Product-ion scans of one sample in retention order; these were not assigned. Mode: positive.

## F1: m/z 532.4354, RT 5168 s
433.4352 222
447.3146 54
456.3170 50
472.4875 103
473.4298 49
474.4246 101
475.3419 66
497.4049 51
514.3646 529
515.3781 999

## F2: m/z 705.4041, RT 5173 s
100.1123 66
123.0418 49
184.0732 487
185.0753 47
195.1000 51
255.1207 45
259.0648 999
453.2173 76
469.3287 252
579.3615 131

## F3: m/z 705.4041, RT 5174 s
184.0432 78
258.9938 639
469.3019 999
575.3170 55
579.3607 116
617.5125 57
645.5388 177
647.3613 74
687.1139 93
687.7354 177

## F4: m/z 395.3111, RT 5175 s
123.1252 80
151.1950 103
193.1829 91
223.1151 84
307.1374 113
335.2458 244
349.3046 103
359.3781 219
377.3151 999
378.2744 136

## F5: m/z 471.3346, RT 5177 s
195.1244 198
209.0411 347
271.2089 330
323.2174 224
339.1448 181
383.2216 204
411.2288 461
413.1857 314
453.3389 999
454.3218 218

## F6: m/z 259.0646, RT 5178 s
157.0372 444
182.0021 193
199.1020 430
201.1192 371
213.2435 310
215.1497 277
217.0683 922
231.1071 258
241.2075 999
242.1493 582

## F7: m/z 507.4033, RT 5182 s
433.3949 86
445.5131 73
447.3989 304
449.3292 150
450.0637 256
461.4952 117
462.4071 421
471.4125 143
489.4167 999
490.3217 175

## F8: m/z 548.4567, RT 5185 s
306.0700 129
448.3480 168
449.3388 287
475.4764 178
488.3373 207
489.3716 138
490.2033 216
491.1205 164
530.4532 999
531.4073 613

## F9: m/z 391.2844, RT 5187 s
71.0673 120
113.0878 346
148.9626 999
166.9455 204
233.0116 26
260.1840 27
261.0720 203
279.1353 985
331.2326 28
373.3327 129

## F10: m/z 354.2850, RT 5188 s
103.0455 999
175.0329 685
336.3619 75
337.1788 292

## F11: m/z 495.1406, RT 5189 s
217.0179 28
259.0648 999
327.0781 81
383.1405 225
439.2027 291

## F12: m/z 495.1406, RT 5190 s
259.0410 999
259.8537 21
435.2807 32
439.2556 201
476.4459 35
477.3902 80

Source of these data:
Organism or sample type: Mus musculus
MS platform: LTQ Orbitrap Velos Pro
Preparation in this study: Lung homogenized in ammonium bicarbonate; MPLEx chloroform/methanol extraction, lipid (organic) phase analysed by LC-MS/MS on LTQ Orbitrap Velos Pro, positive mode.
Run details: method: lipidomics LC-MS/MS positive mode, LTQ Orbitrap Velos Pro; material: lung; treatment: mock inoculation (PBS); time: 7 days
Dataset: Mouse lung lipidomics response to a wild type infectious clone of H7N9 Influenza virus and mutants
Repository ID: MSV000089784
